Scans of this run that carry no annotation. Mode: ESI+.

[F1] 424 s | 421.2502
strong (>30%): 125.059 153.056
medium (5-30%): 125.130 126.062 154.061 169.022 171.061 249.094 252.974 287.963 319.202 361.247 395.375 419.270

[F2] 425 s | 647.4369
strong (>30%): 647.444
medium (5-30%): 122.098 176.057 181.043 236.131 290.000 327.862 397.234 419.143 424.199 512.249 535.375 633.830 645.499

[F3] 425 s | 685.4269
strong (>30%): 685.435
weak (<5%): 133.099 151.105 249.164 327.754 441.202 449.705 471.035 495.265 497.280 498.292 537.311 609.394 683.417

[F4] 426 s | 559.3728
strong (>30%): 559.377
medium (5-30%): 220.093 254.070 256.009 270.999 281.278 289.066 300.123 301.131 307.150 308.288 450.794 554.095 554.878

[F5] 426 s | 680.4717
strong (>30%): 209.027 383.148 439.195 496.267 551.332 607.388 608.398 677.367 677.489 678.427 680.466
medium (5-30%): 440.207 495.263 552.332

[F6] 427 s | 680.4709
strong (>30%): 439.199 495.265 496.260 551.316 552.330 607.387
medium (5-30%): 115.074 177.125 327.068 383.137 384.132 409.276 440.201 636.760

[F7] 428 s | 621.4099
strong (>30%): 399.241 537.887 621.414
medium (5-30%): 108.084 199.004 211.090 311.294 335.219 340.349 358.367 373.254 479.134 538.608 607.968

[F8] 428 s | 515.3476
strong (>30%): 515.354
medium (5-30%): 65.965 75.075 156.981 198.070 216.796 218.022 227.195 244.847 284.817 430.833 459.098 467.198 513.290

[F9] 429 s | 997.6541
strong (>30%): 685.432 686.445
medium (5-30%): 214.965 331.165 335.224 337.103 353.264 441.315 451.221 522.635 603.510 684.752 703.462 710.484

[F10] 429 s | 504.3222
strong (>30%): 129.987 134.092 145.105 163.112 172.107 180.145 190.118 216.104 247.098 331.154 332.183 345.193 392.218 502.391

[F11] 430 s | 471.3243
strong (>30%): 471.323
medium (5-30%): 98.981 133.089 187.027 214.154 217.802 229.068 252.170 286.806 342.823 400.223 401.223 416.235 456.151

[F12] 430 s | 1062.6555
strong (>30%): 399.210 400.214
medium (5-30%): 157.154 204.030 205.135 300.154 309.246 399.132 401.217 513.209 607.384 607.448 686.425 784.613

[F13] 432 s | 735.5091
strong (>30%): 735.516
medium (5-30%): 178.094 184.891 239.093 269.115 325.258 338.344 351.068 402.787 473.310 515.245 537.408 564.365 633.395

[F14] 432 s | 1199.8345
strong (>30%): 537.390 538.398 685.435
medium (5-30%): 133.989 239.868 446.814 538.331 539.408 664.453 671.258 686.436 686.485 769.362 863.934

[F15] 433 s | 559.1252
strong (>30%): 121.104 133.080 231.996 301.129 304.831 305.047 320.011 434.161 455.141 473.427 504.338 518.295 519.346 559.125

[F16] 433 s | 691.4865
strong (>30%): 691.491
medium (5-30%): 48.056 123.123 260.173 379.812 380.220 439.194 495.264 515.295 657.371 685.373 687.433 688.452 689.435

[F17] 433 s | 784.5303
strong (>30%): 122.096 495.263
medium (5-30%): 71.072 100.002 108.058 265.951 350.215 382.984 552.336 607.398 653.275 685.413 685.447 728.450

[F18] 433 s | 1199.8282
strong (>30%): 537.395 538.402 685.434
medium (5-30%): 187.095 270.083 392.926 422.116 442.839 539.406 559.704 664.468 686.431 687.437 809.506

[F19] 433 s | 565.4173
strong (>30%): 227.105 349.716 355.385 398.735 432.227 529.836 563.371 563.433 565.424
medium (5-30%): 119.086 153.130 357.885 413.260 547.463

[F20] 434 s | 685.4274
strong (>30%): 685.435
weak (<5%): 124.112 184.888 241.100 289.780 388.190 436.457 441.219 496.302 497.271 552.328 553.339 554.306 676.108

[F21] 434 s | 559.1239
strong (>30%): 132.982 133.103 145.014 185.129 227.039 250.174 261.870 271.258 328.208 367.722 393.336 548.454 552.157 557.481

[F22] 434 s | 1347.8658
strong (>30%): 685.434 686.434
medium (5-30%): 687.444
weak (<5%): 688.431

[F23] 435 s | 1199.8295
strong (>30%): 537.393 685.433
medium (5-30%): 106.951 296.877 300.817 479.086 503.837 537.232 538.229 538.392 538.594 539.388 686.432 687.463

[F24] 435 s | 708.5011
strong (>30%): 439.212 495.261 551.319 607.372 705.467 706.483
medium (5-30%): 114.020 250.174 261.999 283.104 496.268 506.338 552.309 664.446

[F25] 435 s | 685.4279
strong (>30%): 685.435
weak (<5%): 75.038 273.146 384.133 384.828 393.746 440.197 453.528 495.297 496.264 607.369 609.411 674.494 683.425

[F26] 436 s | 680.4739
strong (>30%): 383.140 439.201 495.266 496.267 551.328 607.388
medium (5-30%): 97.019 384.147 440.199 497.266 552.326 608.386 609.393 664.440

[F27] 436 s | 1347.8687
strong (>30%): 685.433 686.438
medium (5-30%): 687.440
weak (<5%): 688.433

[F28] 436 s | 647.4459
strong (>30%): 535.317 645.470 647.452
medium (5-30%): 165.933 179.080 200.159 235.957 241.065 291.181 321.293 347.173 461.279 511.344 561.404

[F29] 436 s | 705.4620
strong (>30%): 173.921 290.165 327.084 416.657 439.198 495.265 551.330 564.403 565.410 607.385 608.389 634.411 663.451 702.399

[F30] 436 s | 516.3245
strong (>30%): 174.124 220.135 221.116 248.128 266.130 344.193 345.178 404.195 516.328
medium (5-30%): 175.115 246.141 267.148 311.157 471.414

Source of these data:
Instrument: maXis
Run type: standard
Dose: 10 µM
Extract: methanol
Title: NIH Pharmacologically Active Library
